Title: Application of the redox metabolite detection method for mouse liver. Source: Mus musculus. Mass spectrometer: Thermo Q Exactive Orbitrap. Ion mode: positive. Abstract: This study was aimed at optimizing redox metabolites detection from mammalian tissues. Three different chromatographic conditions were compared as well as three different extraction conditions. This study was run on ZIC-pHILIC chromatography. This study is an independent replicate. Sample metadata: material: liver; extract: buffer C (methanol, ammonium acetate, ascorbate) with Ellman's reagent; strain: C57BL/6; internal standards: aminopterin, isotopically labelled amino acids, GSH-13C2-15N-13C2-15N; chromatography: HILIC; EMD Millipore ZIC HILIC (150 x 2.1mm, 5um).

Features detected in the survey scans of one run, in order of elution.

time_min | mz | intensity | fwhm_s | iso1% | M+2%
4.18 | 326.378 | 3.9e4 | 100 | - | -
4.18 | 194.175 | 3.3e4 | 125 | - | -
4.18 | 138.055 | 2.3e4 | 21 | - | -
4.20 | 336.105 | 2.8e4 | 34 | - | -
4.20 | 280.162 | 2.6e4 | 19 | - | -
4.23 | 425.287 | 4.4e4 | 47 | - | -
4.23 | 459.975 | 3.6e4 | 50 | - | -
4.23 | 898.782 | 2.5e4 | 16 | - | -
4.23 | 806.721 | 2.3e4 | 13 | - | -
4.25 | 808.582 | 9.6e4 | 37 | - | -
4.25 | 347.102 | 6.5e4 | 22 | - | -
4.25 | 90.548 | 5.9e4 | 54 | - | -
4.25 | 251.077 | 5.8e4 | 18 | - | -
4.25 | 240.142 | 4.9e4 | 318 | - | -
4.25 | 90.546 | 4.5e4 | 56 | - | -
4.25 | 308.279 | 3.7e4 | 25 | - | -
4.25 | 703.574 | 3.4e4 | 18 | - | -
4.25 | 242.284 | 3.1e4 | 49 | - | -
4.25 | 202.108 | 3.0e4 | 12 | - | -
4.25 | 191.067 | 2.8e4 | 25 | - | -
4.25 | 270.109 | 2.8e4 | 16 | - | -
4.27 | 217.118 | 8.3e4 | 19 | - | -
4.27 | 477.398 | 3.4e4 | 35 | - | -
4.27 | 665.465 | 3.4e4 | 71 | - | -
4.27 | 128.071 | 3.1e4 | 19 | - | -
4.27 | 220.177 | 2.7e4 | 28 | - | -
4.27 | 191.111 | 2.3e4 | 12 | - | -
4.30 | 231.097 | 1.1e5 | 21 | - | -
4.30 | 526.431 | 8.2e4 | 324 | - | -
4.30 | 214.253 | 3.9e4 | 44 | - | -
4.30 | 535.265 | 3.9e4 | 78 | - | -
4.30 | 821.741 | 3.5e4 | 24 | - | -
4.30 | 809.741 | 3.4e4 | 37 | - | -
4.30 | 439.381 | 3.3e4 | 60 | - | -
4.30 | 314.147 | 3.1e4 | 16 | - | -
4.32 | 848.769 | 8.3e4 | 71 | - | -
4.32 | 260.160 | 6.8e4 | 29 | - | -
4.32 | 862.783 | 4.8e4 | 77 | - | -
4.32 | 155.045 | 2.7e4 | 18 | - | -
4.32 | 155.082 | 2.7e4 | 12 | - | -
4.32 | 759.221 | 2.7e4 | 12 | - | -
4.32 | 738.660 | 2.7e4 | 38 | - | -
4.32 | 411.179 | 2.6e4 | 7 | - | -
4.35 | 496.939 | 7.2e4 | 37 | - | -
4.35 | 358.201 | 4.1e4 | 163 | - | -
4.35 | 426.210 | 4.1e4 | 52 | - | -
4.35 | 329.159 | 3.6e4 | 51 | - | -
4.35 | 169.134 | 2.8e4 | 40 | - | -
4.35 | 710.628 | 2.8e4 | 18 | - | -
4.35 | 865.803 | 2.6e4 | 16 | - | -
4.35 | 483.409 | 2.6e4 | 26 | - | -
4.37 | 450.933 | 1.1e5 | 37 | - | -
4.37 | 251.047 | 4.8e4 | 210 | - | -
4.40 | 476.395 | 1.1e5 | 281 | - | -
4.40 | 836.768 | 7.0e4 | 73 | - | -
4.40 | 712.643 | 4.0e4 | 106 | - | -
4.40 | 595.957 | 2.3e4 | 10 | - | -
4.42 | 474.009 | 9.8e4 | 33 | - | -
4.42 | 838.912 | 9.1e4 | 62 | - | -
4.42 | 410.187 | 3.8e4 | 53 | - | -
4.42 | 872.768 | 3.6e4 | 24 | - | -
4.42 | 638.571 | 3.0e4 | 10 | - | -
4.42 | 154.086 | 3.0e4 | 13 | - | -
4.42 | 441.946 | 2.8e4 | 7 | - | -
4.42 | 217.107 | 2.7e4 | 24 | - | -
4.42 | 220.199 | 2.3e4 | 12 | - | -
4.45 | 906.844 | 5.7e4 | 83 | - | -
4.45 | 215.103 | 3.5e4 | 49 | - | -
4.45 | 118.065 | 3.2e4 | 13 | - | -
4.47 | 143.082 | 1.6e5 | 21 | - | -
4.47 | 271.092 | 1.2e5 | 21 | - | -
4.47 | 810.753 | 5.1e4 | 88 | - | -
4.47 | 220.182 | 4.1e4 | 88 | - | -
4.50 | 838.782 | 4.3e4 | 86 | - | -
4.50 | 297.181 | 3.6e4 | 22 | - | -
4.50 | 138.091 | 3.3e4 | 31 | - | -
4.52 | 466.907 | 4.2e4 | 41 | - | -
4.52 | 600.468 | 2.8e4 | 16 | - | -
4.52 | 193.159 | 2.4e4 | 18 | - | -
4.54 | 345.087 | 4.4e4 | 16 | - | -
4.54 | 378.358 | 3.2e4 | 49 | - | -
4.54 | 142.086 | 2.9e4 | 12 | - | -
4.54 | 141.139 | 2.8e4 | 19 | - | -
4.54 | 405.300 | 2.7e4 | 12 | - | -
4.57 | 904.831 | 1.4e5 | 86 | 60 | -
4.57 | 209.059 | 1.3e5 | 28 | - | -
4.57 | 878.815 | 9.6e4 | 89 | - | -
4.57 | 852.888 | 9.2e4 | 58 | - | -
4.57 | 173.092 | 6.2e4 | 21 | - | -
4.57 | 173.119 | 4.8e4 | 165 | - | -
4.57 | 99.055 | 4.1e4 | 43 | - | -
4.57 | 815.695 | 3.8e4 | 37 | - | -
4.57 | 275.258 | 3.8e4 | 25 | - | -
4.57 | 306.300 | 3.4e4 | 27 | - | -
4.57 | 795.725 | 3.2e4 | 50 | - | -
4.57 | 797.741 | 3.0e4 | 40 | - | -
4.59 | 930.848 | 1.3e5 | 94 | - | -
4.59 | 932.860 | 6.6e4 | 82 | 53 | -
4.59 | 823.757 | 5.7e4 | 77 | - | -
4.59 | 834.753 | 4.0e4 | 79 | 65 | -
4.59 | 138.055 | 3.8e4 | 47 | - | -
4.59 | 616.478 | 3.7e4 | 9 | - | -
4.59 | 837.771 | 3.6e4 | 62 | - | -
4.59 | 863.787 | 3.5e4 | 10 | - | -
4.59 | 685.616 | 3.3e4 | 25 | - | -
4.62 | 270.315 | 3.0e4 | 107 | - | -
4.62 | 703.574 | 2.3e4 | 9 | - | -
4.64 | 289.273 | 4.7e4 | 173 | - | -
4.64 | 172.141 | 2.5e4 | 9 | - | -
4.67 | 853.890 | 3.6e4 | 53 | - | -
4.69 | 804.943 | 5.0e4 | 27 | - | -
4.69 | 638.571 | 3.1e4 | 12 | - | -
4.72 | 630.049 | 7.8e4 | 52 | - | -
4.72 | 852.797 | 4.8e4 | 106 | 54 | -
4.72 | 846.753 | 3.6e4 | 41 | - | -
4.72 | 158.190 | 3.5e4 | 18 | - | -
4.72 | 898.784 | 3.1e4 | 18 | - | -
4.72 | 183.102 | 2.8e4 | 19 | - | -
4.72 | 188.129 | 2.5e4 | 7 | - | -
4.74 | 448.290 | 1.2e5 | 235 | - | -
4.74 | 684.612 | 6.3e4 | 104 | - | -
4.74 | 302.052 | 5.8e4 | 34 | - | -
4.74 | 408.971 | 5.3e4 | 33 | - | -
4.74 | 166.072 | 3.9e4 | 22 | - | -
4.74 | 768.706 | 3.7e4 | 56 | - | -
4.74 | 159.157 | 3.4e4 | 71 | - | -
4.74 | 448.350 | 3.3e4 | 57 | - | -
4.74 | 72.081 | 2.8e4 | 78 | - | -
4.74 | 287.221 | 2.7e4 | 28 | - | -
4.74 | 313.176 | 2.3e4 | 13 | - | -
4.77 | 837.917 | 1.4e5 | 59 | - | -
4.77 | 864.799 | 5.0e4 | 89 | - | -
4.77 | 225.196 | 3.7e4 | 79 | - | -
4.77 | 654.566 | 3.7e4 | 38 | - | -
4.77 | 169.122 | 3.6e4 | 163 | - | -
4.77 | 657.585 | 3.3e4 | 19 | - | -
4.77 | 839.914 | 3.2e4 | 33 | - | -
4.77 | 238.180 | 3.1e4 | 49 | - | -
4.77 | 685.202 | 2.5e4 | 18 | - | -
4.79 | 169.134 | 3.3e4 | 88 | - | -
4.79 | 226.082 | 3.0e4 | 19 | - | -
4.79 | 332.999 | 3.0e4 | 82 | - | -
4.79 | 154.086 | 2.6e4 | 18 | - | -
4.82 | 931.852 | 9.6e4 | 91 | - | -
4.82 | 205.137 | 3.4e4 | 33 | - | -
4.82 | 305.171 | 3.2e4 | 71 | - | -
4.82 | 197.154 | 3.0e4 | 16 | - | -
4.82 | 187.108 | 2.6e4 | 22 | - | -
4.82 | 821.742 | 2.6e4 | 9 | - | -
4.82 | 780.707 | 2.5e4 | 10 | - | -
4.82 | 229.086 | 2.4e4 | 13 | - | -
4.82 | 277.179 | 2.4e4 | 18 | - | -
4.84 | 308.117 | 1.2e5 | 27 | - | -
4.84 | 193.083 | 4.4e4 | 16 | - | -
4.84 | 149.014 | 3.9e4 | 128 | - | -
4.84 | 226.097 | 3.2e4 | 46 | - | -
4.87 | 190.086 | 3.4e4 | 16 | - | -
4.87 | 319.284 | 3.2e4 | 93 | - | -
4.87 | 277.237 | 3.0e4 | 36 | - | -
4.89 | 149.060 | 6.7e4 | 31 | - | -
4.89 | 242.223 | 5.8e4 | 74 | - | -
4.89 | 128.101 | 3.8e4 | 15 | - | -
4.89 | 236.113 | 3.0e4 | 18 | - | -
4.89 | 792.706 | 2.8e4 | 24 | - | -
4.92 | 175.110 | 9.1e4 | 16 | - | -
4.92 | 413.124 | 6.7e4 | 28 | - | -
4.92 | 118.065 | 6.0e4 | 22 | - | -
4.92 | 334.338 | 3.6e4 | 33 | - | -
4.92 | 280.105 | 3.5e4 | 52 | - | -
4.92 | 131.049 | 3.1e4 | 10 | - | -
4.92 | 535.265 | 2.9e4 | 28 | - | -
4.92 | 279.180 | 2.7e4 | 22 | - | -
4.92 | 116.071 | 2.4e4 | 19 | - | -
4.94 | 241.154 | 6.7e4 | 219 | - | -
4.94 | 113.035 | 6.6e4 | 21 | - | -
4.94 | 851.788 | 6.4e4 | 89 | - | -
4.94 | 103.054 | 6.3e4 | 18 | - | -
4.94 | 825.772 | 3.5e4 | 83 | - | -
4.94 | 854.886 | 3.4e4 | 46 | - | -
4.94 | 250.051 | 3.4e4 | 30 | - | -
4.94 | 253.180 | 3.2e4 | 77 | - | -
4.94 | 143.040 | 2.7e4 | 69 | - | -
4.94 | 336.105 | 2.6e4 | 10 | - | -
4.96 | 600.520 | 8.5e4 | 104 | - | -
4.96 | 371.032 | 4.9e4 | 19 | - | -
4.96 | 422.337 | 4.7e4 | 225 | - | -
4.96 | 308.619 | 4.0e4 | 19 | - | -
4.96 | 600.468 | 3.1e4 | 18 | - | -
4.96 | 115.075 | 3.0e4 | 30 | - | -
4.96 | 907.848 | 3.0e4 | 47 | - | -
4.96 | 245.077 | 2.7e4 | 18 | - | -
4.99 | 285.200 | 4.4e4 | 99 | - | -
4.99 | 233.174 | 4.2e4 | 153 | - | -
4.99 | 271.038 | 3.8e4 | 21 | - | -
4.99 | 103.956 | 3.6e4 | 180 | - | -
4.99 | 332.005 | 3.4e4 | 9 | - | -
4.99 | 304.205 | 2.9e4 | 10 | - | -
4.99 | 165.113 | 2.7e4 | 28 | - | -
4.99 | 782.721 | 2.6e4 | 25 | - | -
5.01 | 173.067 | 5.0e4 | 15 | - | -
